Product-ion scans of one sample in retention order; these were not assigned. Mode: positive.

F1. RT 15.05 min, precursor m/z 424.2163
tall (> 33 %) | 303.1953
medium (8–33 %) | 229.1502; 285.1787
short (≤ 8 %) | 121.1013; 147.1262; 159.0800; 159.1151; 171.1154; 187.1131; 229.1638; 267.1689

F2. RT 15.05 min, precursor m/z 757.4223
tall (> 33 %) | 390.1926

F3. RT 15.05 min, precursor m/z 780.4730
tall (> 33 %) | 147.1016; 203.1246; 259.1437
medium (8–33 %) | 221.1378

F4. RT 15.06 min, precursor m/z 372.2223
tall (> 33 %) | 73.0469; 251.9726; 267.0003; 268.0020; 282.0558; 356.0689
medium (8–33 %) | 74.0488; 129.0556; 147.0622; 178.9683; 208.0320; 222.9362; 223.9377; 250.9635; 250.9815; 251.9582; 266.0216; 336.1996

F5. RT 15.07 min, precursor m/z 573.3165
tall (> 33 %) | 573.3123
medium (8–33 %) | 333.1067; 393.1231; 411.1582
short (≤ 8 %) | 337.1272; 411.1332

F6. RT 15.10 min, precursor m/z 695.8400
tall (> 33 %) | 359.2004; 475.2284; 493.2123; 550.2228; 607.2541; 686.8118
medium (8–33 %) | 120.0877; 255.1555; 272.1845; 307.1379; 339.2082; 349.1737; 465.2122; 487.2310; 487.2833; 557.8022; 600.3514; 694.2734

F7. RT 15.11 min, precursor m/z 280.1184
tall (> 33 %) | 149.0246; 150.0258; 202.0501
medium (8–33 %) | 65.0413; 103.0586; 120.0795; 121.0257; 122.0317; 146.0982; 201.0482
short (≤ 8 %) | 57.0774; 65.0485; 77.0427; 79.0534; 91.0536; 93.0333; 126.9484; 129.0684

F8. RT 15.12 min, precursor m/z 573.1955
tall (> 33 %) | 411.1342; 411.1567
medium (8–33 %) | 339.0896; 350.0759; 351.1120; 361.1186; 362.1235; 365.1403; 379.1043; 393.1288; 393.1472; 573.1924
short (≤ 8 %) | 279.0678

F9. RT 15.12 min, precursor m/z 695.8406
tall (> 33 %) | 272.1706; 359.2106; 676.2548; 686.8195; 687.3405
medium (8–33 %) | 70.0713; 120.0747; 120.0837; 157.0985; 183.1523; 207.1169; 231.1132; 339.1787; 346.1325; 447.2059; 475.1864; 487.2523; 493.2010

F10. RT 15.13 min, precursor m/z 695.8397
tall (> 33 %) | 120.0829; 175.1180; 359.2035; 487.2593; 686.8220
medium (8–33 %) | 255.1486; 259.1101; 272.1762; 475.2128; 550.2135; 550.2492; 694.2621; 694.2917
short (≤ 8 %) | 339.2126; 447.1918

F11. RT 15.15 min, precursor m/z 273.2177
tall (> 33 %) | 86.0950; 160.1329
medium (8–33 %) | 69.0714
short (≤ 8 %) | 57.0644; 199.1836; 273.2155

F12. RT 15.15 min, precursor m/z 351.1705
tall (> 33 %) | 93.0680; 121.0632; 278.1389; 278.1550
medium (8–33 %) | 77.0411; 145.1031; 188.0717
short (≤ 8 %) | 91.0518; 167.0718

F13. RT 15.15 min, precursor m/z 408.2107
tall (> 33 %) | 408.2108
medium (8–33 %) | 120.0862; 237.1145; 279.1652; 378.2008
short (≤ 8 %) | 149.0308; 207.1145; 390.1751; 390.1882

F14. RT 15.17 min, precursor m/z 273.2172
tall (> 33 %) | 86.0980; 160.1329
medium (8–33 %) | 69.0724
short (≤ 8 %) | 67.0597; 199.1848; 273.2161

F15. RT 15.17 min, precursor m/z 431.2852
tall (> 33 %) | 86.0960; 144.1016
medium (8–33 %) | 70.0676; 300.1638
short (≤ 8 %) | 98.9843; 225.1183

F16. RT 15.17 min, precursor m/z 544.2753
tall (> 33 %) | 116.0723; 120.0826; 173.0928; 320.1552; 372.1971; 544.2715
medium (8–33 %) | 320.1757; 344.1927; 372.2089; 429.2084
short (≤ 8 %) | 103.0525; 127.0893; 205.1018; 225.1161; 429.1866; 429.2252

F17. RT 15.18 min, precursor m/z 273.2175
tall (> 33 %) | 86.0983; 160.1327
medium (8–33 %) | 69.0709
short (≤ 8 %) | 199.1821; 273.2175

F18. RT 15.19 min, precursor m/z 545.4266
tall (> 33 %) | 160.1345; 273.2151
medium (8–33 %) | 86.0975; 199.1820
short (≤ 8 %) | 116.0720; 120.0822; 173.0888; 173.0993; 227.1721; 373.1888; 383.1708

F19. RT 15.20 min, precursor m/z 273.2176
tall (> 33 %) | 86.0983; 160.1324
medium (8–33 %) | 69.0721
short (≤ 8 %) | 199.1813; 273.2167

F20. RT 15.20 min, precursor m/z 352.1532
tall (> 33 %) | 84.9635; 265.1269; 283.1330; 311.1327
medium (8–33 %) | 193.0710; 282.1792
short (≤ 8 %) | 74.0964; 149.0207; 150.9773; 311.1115; 311.1613

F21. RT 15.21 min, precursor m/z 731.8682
tall (> 33 %) | 303.1698; 411.2299; 526.7229; 526.7646; 722.8547
medium (8–33 %) | 147.0718; 233.1272; 402.2495; 570.2952; 671.3544
short (≤ 8 %) | 86.0963; 411.2084

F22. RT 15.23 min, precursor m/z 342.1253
tall (> 33 %) | 182.0703; 265.1128; 265.1251; 282.1196; 301.1464
medium (8–33 %) | 91.0528; 127.0095; 152.0549; 166.0754; 229.0319

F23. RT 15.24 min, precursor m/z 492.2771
tall (> 33 %) | 492.2837
short (≤ 8 %) | 86.0961; 147.0466; 156.0723; 182.0845; 203.1116; 311.1959

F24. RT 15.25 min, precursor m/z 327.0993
tall (> 33 %) | 98.9853; 215.0223
medium (8–33 %) | 77.0404; 80.9771; 152.0599; 153.0687; 156.8885; 226.0750; 251.0465; 263.0593
short (≤ 8 %) | 168.0592; 175.0022

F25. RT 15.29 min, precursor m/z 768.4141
tall (> 33 %) | 169.1321; 328.2247; 609.3179; 637.2946; 637.3256; 768.4156
medium (8–33 %) | 197.1286; 199.0720; 225.1158; 284.1638; 328.2139; 415.2552; 415.2700; 423.1802; 441.1865; 520.2303; 538.2420; 750.4279

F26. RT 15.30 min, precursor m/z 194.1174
tall (> 33 %) | 107.0513; 135.0425; 194.1199
medium (8–33 %) | 58.0690; 77.0406; 79.0559; 134.8876
short (≤ 8 %) | 53.0403; 67.0577; 89.0363; 93.0551; 94.0679; 148.1165; 152.0541

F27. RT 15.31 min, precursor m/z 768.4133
tall (> 33 %) | 169.1319; 637.2935; 637.3156; 768.4123
medium (8–33 %) | 197.1291; 199.0750; 225.1196; 328.2144; 328.2277; 413.2047; 415.2504; 423.1981; 441.2087; 520.2374; 609.2944; 609.3290; 637.3394; 637.3633

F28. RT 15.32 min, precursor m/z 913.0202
tall (> 33 %) | 147.0989

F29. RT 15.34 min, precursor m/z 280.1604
tall (> 33 %) | 149.0246; 150.0262
medium (8–33 %) | 65.0436; 91.0519; 121.0331; 122.0300; 136.0774; 165.0580; 182.0830; 201.0407; 202.0480
short (≤ 8 %) | 93.0347; 94.0407; 119.0470; 123.0411; 147.0477; 202.0582; 234.0323

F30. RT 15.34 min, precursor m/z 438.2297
tall (> 33 %) | 281.1948; 299.2000; 317.2023; 438.2277
medium (8–33 %) | 122.0281; 129.0753; 145.1015; 147.0775; 173.0939; 185.0984; 215.1535; 240.0935; 263.1797; 271.1934; 420.2228
short (≤ 8 %) | 131.0913; 163.1099; 235.1466

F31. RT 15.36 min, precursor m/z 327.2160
tall (> 33 %) | 98.9844; 152.0560; 215.0152; 251.0486
medium (8–33 %) | 77.0414; 80.9711; 86.0961; 168.0543; 171.0722; 233.0316
short (≤ 8 %) | 80.9785; 226.0804

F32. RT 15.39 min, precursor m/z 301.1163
tall (> 33 %) | 80.0478; 227.1234

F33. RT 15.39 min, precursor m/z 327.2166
tall (> 33 %) | 98.9836; 152.0638
medium (8–33 %) | 77.0379; 80.9741; 152.0531; 153.0661; 168.0602; 174.9910; 215.0235; 227.0883
short (≤ 8 %) | 251.0298

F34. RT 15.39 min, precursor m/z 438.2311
tall (> 33 %) | 253.1847; 257.1893; 281.1903; 299.1953; 317.2158
medium (8–33 %) | 133.1000; 147.0821; 147.1151; 157.1038; 171.0749; 185.0915; 187.1053; 215.1389; 215.1495; 255.1733; 271.2140; 298.2446
short (≤ 8 %) | 122.0249

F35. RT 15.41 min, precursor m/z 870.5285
tall (> 33 %) | 325.1519; 573.3282; 640.3737; 721.4300; 739.3711; 739.4229
medium (8–33 %) | 246.1071; 686.4122

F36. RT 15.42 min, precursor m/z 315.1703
tall (> 33 %) | 119.0746; 153.0983; 190.1138; 190.1266
medium (8–33 %) | 103.0557; 190.1434

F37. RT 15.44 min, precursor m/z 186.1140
tall (> 33 %) | 56.9441; 84.9605
medium (8–33 %) | 85.0309; 100.9724
short (≤ 8 %) | 55.9361

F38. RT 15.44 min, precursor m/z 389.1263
tall (> 33 %) | 251.9555; 267.9996; 356.0676
medium (8–33 %) | 73.0485; 74.0507; 249.9866; 266.9952; 282.0462
short (≤ 8 %) | 208.0346; 267.0076

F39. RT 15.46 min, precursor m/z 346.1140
tall (> 33 %) | 299.1104; 300.1117
medium (8–33 %) | 84.9616
short (≤ 8 %) | 122.9846

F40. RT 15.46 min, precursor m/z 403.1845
tall (> 33 %) | 316.0843; 403.1815
medium (8–33 %) | 295.0821; 299.1050; 299.1269; 313.1112; 362.0898; 385.0902
short (≤ 8 %) | 72.0838; 296.0745; 385.0723

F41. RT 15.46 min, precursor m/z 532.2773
tall (> 33 %) | 203.0834; 245.0880; 373.1825; 401.1737
medium (8–33 %) | 72.0796; 302.1089
short (≤ 8 %) | 55.0561; 175.0823; 299.1115

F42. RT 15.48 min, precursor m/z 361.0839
tall (> 33 %) | 315.0725
medium (8–33 %) | 140.9155; 188.0446; 272.0596
short (≤ 8 %) | 91.0592; 148.9998

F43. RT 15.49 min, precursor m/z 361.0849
tall (> 33 %) | 315.0697; 315.0840
medium (8–33 %) | 149.0109
short (≤ 8 %) | 156.8871

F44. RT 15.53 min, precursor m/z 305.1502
tall (> 33 %) | 120.0785
medium (8–33 %) | 84.0434; 84.9590; 103.0594; 161.8657; 231.1068
short (≤ 8 %) | 231.1140

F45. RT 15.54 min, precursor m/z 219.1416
tall (> 33 %) | 201.1270; 203.1408
medium (8–33 %) | 55.0630; 84.9607; 102.9240; 118.9219; 171.0684
short (≤ 8 %) | 56.9434; 71.9557; 175.1328; 183.1259

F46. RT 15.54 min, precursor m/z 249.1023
tall (> 33 %) | 205.0789; 206.0851; 249.0984
medium (8–33 %) | 207.0932; 231.1405
short (≤ 8 %) | 140.0596; 153.0608; 178.0575; 207.0780; 219.1027

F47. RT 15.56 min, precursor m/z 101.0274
tall (> 33 %) | 55.9349; 72.9362
medium (8–33 %) | 56.9672; 59.9321
short (≤ 8 %) | 59.0540

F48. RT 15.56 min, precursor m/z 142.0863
tall (> 33 %) | 55.9381; 56.9450
medium (8–33 %) | 72.9403; 82.9433; 97.9701
short (≤ 8 %) | 71.9310

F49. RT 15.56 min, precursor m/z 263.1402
tall (> 33 %) | 245.1230
medium (8–33 %) | 120.0764; 159.0899; 175.0849; 187.0873; 188.1024; 202.0999; 215.0706; 227.1135; 230.0957; 230.1101
short (≤ 8 %) | 55.9407; 98.9735; 105.0363; 215.0855

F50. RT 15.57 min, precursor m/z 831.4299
tall (> 33 %) | 611.3109; 629.3328; 813.4503
medium (8–33 %) | 528.2906; 629.3507; 650.3013

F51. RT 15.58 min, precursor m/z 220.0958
tall (> 33 %) | 128.0523; 146.0619
medium (8–33 %) | 56.9707; 77.0400; 130.0712; 132.0430
short (≤ 8 %) | 101.0373; 205.1541

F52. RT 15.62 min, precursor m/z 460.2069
tall (> 33 %) | 144.0777; 167.0691; 301.1215; 301.1508; 442.1936
medium (8–33 %) | 130.0624

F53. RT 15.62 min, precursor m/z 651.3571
tall (> 33 %) | 567.2982; 615.3242; 615.3408; 633.3307
medium (8–33 %) | 228.0990; 323.1289; 323.1454; 325.1514; 567.3268; 597.3552; 615.3680; 651.3515
short (≤ 8 %) | 198.0967

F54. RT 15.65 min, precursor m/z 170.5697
tall (> 33 %) | 56.9641; 65.0408; 91.0569; 103.0562; 128.0615; 164.0440
medium (8–33 %) | 55.9392; 55.9641; 56.9725; 65.9707; 71.9545; 81.9549; 81.9665; 93.0583; 123.9681; 153.1255
short (≤ 8 %) | 65.9658; 86.0969

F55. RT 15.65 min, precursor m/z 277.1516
tall (> 33 %) | 260.1174; 277.1486
medium (8–33 %) | 156.8846; 167.0637; 193.0822; 217.8524; 233.1006; 235.1683; 244.0955; 261.1369; 262.1208
short (≤ 8 %) | 194.0802; 195.0871; 196.1006

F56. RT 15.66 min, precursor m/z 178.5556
tall (> 33 %) | 91.0566; 118.9185
medium (8–33 %) | 56.9657; 65.0429; 72.9401; 77.0436; 106.0634; 119.0466; 136.9341; 166.9548
short (≤ 8 %) | 53.0455; 84.9588; 97.9306

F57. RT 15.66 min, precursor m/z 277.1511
tall (> 33 %) | 193.0714; 194.0822; 235.1609; 260.1350
medium (8–33 %) | 56.9657; 69.0732; 84.9562; 128.0624; 149.9118; 169.0750; 196.0888; 221.1119

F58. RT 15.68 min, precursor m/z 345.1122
tall (> 33 %) | 299.1049
medium (8–33 %) | 150.9802; 242.0337; 317.1157
short (≤ 8 %) | 298.1607; 299.1388; 345.1151

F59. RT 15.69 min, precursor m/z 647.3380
tall (> 33 %) | 144.1038; 486.2145; 486.2501; 504.2464; 647.3292
medium (8–33 %) | 70.0644; 181.0986; 321.1559; 350.1673; 357.1579
short (≤ 8 %) | 171.1111; 172.1150

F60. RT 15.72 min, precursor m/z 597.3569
tall (> 33 %) | 508.3079; 508.3318
medium (8–33 %) | 72.0840; 86.0997; 151.0821; 381.2386; 381.2735; 409.2264; 409.2437; 480.3125
short (≤ 8 %) | 72.0800; 120.0817; 213.1526; 283.0367; 296.1633; 301.1312; 357.0616; 508.2745

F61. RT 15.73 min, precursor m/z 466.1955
tall (> 33 %) | 151.0759
medium (8–33 %) | 91.0566; 119.0532; 198.0283; 316.1288; 338.1933
short (≤ 8 %) | 91.0504; 201.1175; 222.1298

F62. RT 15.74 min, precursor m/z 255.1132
tall (> 33 %) | 154.0663; 181.0749
medium (8–33 %) | 127.0532; 209.0609
short (≤ 8 %) | 132.9031; 153.0590; 165.0685; 179.0664; 180.0635; 195.9147

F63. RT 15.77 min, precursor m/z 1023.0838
tall (> 33 %) | 1023.0869
short (≤ 8 %) | 498.2863; 711.3751; 729.4031; 824.4962

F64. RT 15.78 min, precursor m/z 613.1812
tall (> 33 %) | 613.1803
medium (8–33 %) | 357.0672; 462.1171
short (≤ 8 %) | 73.0492; 222.0877

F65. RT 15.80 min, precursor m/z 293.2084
tall (> 33 %) | 91.0545
medium (8–33 %) | 98.9766; 149.0181; 149.0294; 173.0967; 201.0476
short (≤ 8 %) | 57.0728; 77.0442; 107.0479; 177.9890

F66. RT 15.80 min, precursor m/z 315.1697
tall (> 33 %) | 119.0729; 190.1214
medium (8–33 %) | 70.0672; 131.0515; 156.0823; 172.1038; 181.1082
short (≤ 8 %) | 69.0708; 103.0522; 118.0659; 153.1011

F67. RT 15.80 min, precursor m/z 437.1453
tall (> 33 %) | 263.0829; 437.1498
medium (8–33 %) | 205.0755; 206.0867; 235.0905; 291.0802; 420.0995
short (≤ 8 %) | 149.0267; 419.1481

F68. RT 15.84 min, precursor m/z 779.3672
tall (> 33 %) | 779.3682
medium (8–33 %) | 591.2916; 663.2961; 680.3030
short (≤ 8 %) | 565.2616

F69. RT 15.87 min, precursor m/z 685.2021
tall (> 33 %) | 341.0209; 685.2051
medium (8–33 %) | 208.0255; 325.9879; 342.0374; 401.0000; 429.0760; 429.1018; 430.0932
short (≤ 8 %) | 147.0716; 222.0729; 266.9916; 281.0423; 324.9809

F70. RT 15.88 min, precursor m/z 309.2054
tall (> 33 %) | 205.0854; 206.0821; 263.0763
medium (8–33 %) | 133.0545; 178.0528; 205.0627; 216.0673; 217.0685; 235.0827; 291.0922
short (≤ 8 %) | 59.0502; 91.0538; 91.8771; 152.0603; 179.0750; 180.0826; 204.0702; 234.0884

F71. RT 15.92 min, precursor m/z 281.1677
tall (> 33 %) | 150.0298; 151.0276; 248.9840
medium (8–33 %) | 84.9601; 91.0580; 121.0308; 149.0197; 191.0027; 265.0133
short (≤ 8 %) | 73.0493

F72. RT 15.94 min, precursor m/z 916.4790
tall (> 33 %) | 907.4910; 916.4894
medium (8–33 %) | 529.2955; 651.8142; 720.3170; 759.3545; 771.4385; 773.3349; 774.3918; 823.8931; 829.4744; 841.9197; 874.4373; 880.4561; 889.4424; 907.4531
short (≤ 8 %) | 874.4655; 907.4222

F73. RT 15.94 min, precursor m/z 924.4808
tall (> 33 %) | 570.2543; 641.3018; 825.3885; 833.9229
medium (8–33 %) | 320.1850; 718.8463; 823.4354

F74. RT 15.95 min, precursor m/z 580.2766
tall (> 33 %) | 120.0820; 233.1632; 302.1543; 421.1943; 467.1854; 467.2066; 580.2818
medium (8–33 %) | 86.0952; 233.1781; 261.1606; 421.1732
short (≤ 8 %) | 232.1661

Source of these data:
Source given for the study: vinegar
Instrument: Agilent 5977B,  TripleTOF5600
Material: commercial vinegar
Project: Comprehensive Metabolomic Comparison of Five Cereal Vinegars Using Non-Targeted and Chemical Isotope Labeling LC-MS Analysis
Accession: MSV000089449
